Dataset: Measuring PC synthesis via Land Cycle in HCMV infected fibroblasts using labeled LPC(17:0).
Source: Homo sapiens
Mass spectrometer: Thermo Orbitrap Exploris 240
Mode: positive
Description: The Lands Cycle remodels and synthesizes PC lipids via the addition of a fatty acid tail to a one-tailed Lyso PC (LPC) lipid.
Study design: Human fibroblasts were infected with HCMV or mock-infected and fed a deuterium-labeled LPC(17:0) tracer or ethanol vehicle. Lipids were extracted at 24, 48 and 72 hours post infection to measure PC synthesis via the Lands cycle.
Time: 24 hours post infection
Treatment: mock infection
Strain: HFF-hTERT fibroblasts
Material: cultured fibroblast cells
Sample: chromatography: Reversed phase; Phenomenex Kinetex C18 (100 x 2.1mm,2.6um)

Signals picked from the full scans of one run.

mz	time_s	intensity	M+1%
485.3880	727	4.8e4	-
867.8164	727	5.7e5	52
866.8155	727	4.2e5	-
845.6980	727	2.5e5	60
913.8938	727	1.3e5	71
429.1455	727	8.7e4	-
1058.9099	727	8.2e4	76
1036.9167	727	6.1e4	-
302.3052	727	6.1e4	-
904.8311	728	4.1e5	63
880.8317	728	2.2e5	68
952.9130	728	1.5e5	-
975.8189	728	1.0e5	-
441.2976	728	7.9e4	-
702.3994	728	6.4e4	-
975.9059	728	6.3e4	-
617.4660	728	5.8e4	-
295.1903	728	4.7e4	-
996.8940	729	5.3e5	67
470.3686	729	6.6e4	-
527.3196	729	6.4e4	-
933.7292	729	6.0e4	-
490.3891	729	5.4e4	-
917.7552	730	2.7e5	51
683.3184	731	7.4e4	-
706.6491	731	6.3e4	-
1001.9251	731	5.7e4	-
420.2185	731	4.6e4	-
762.7113	731	3.8e5	57
734.6803	731	2.8e5	56
713.5626	731	2.6e5	55
860.7709	731	1.5e5	56
675.6064	731	1.0e5	-
909.7291	731	9.2e4	-
573.4914	731	4.7e4	-
871.7136	732	5.4e5	63
939.9091	732	3.8e5	55
893.7553	732	3.7e5	72
1322.1736	732	3.5e5	90
680.6333	732	1.8e5	40
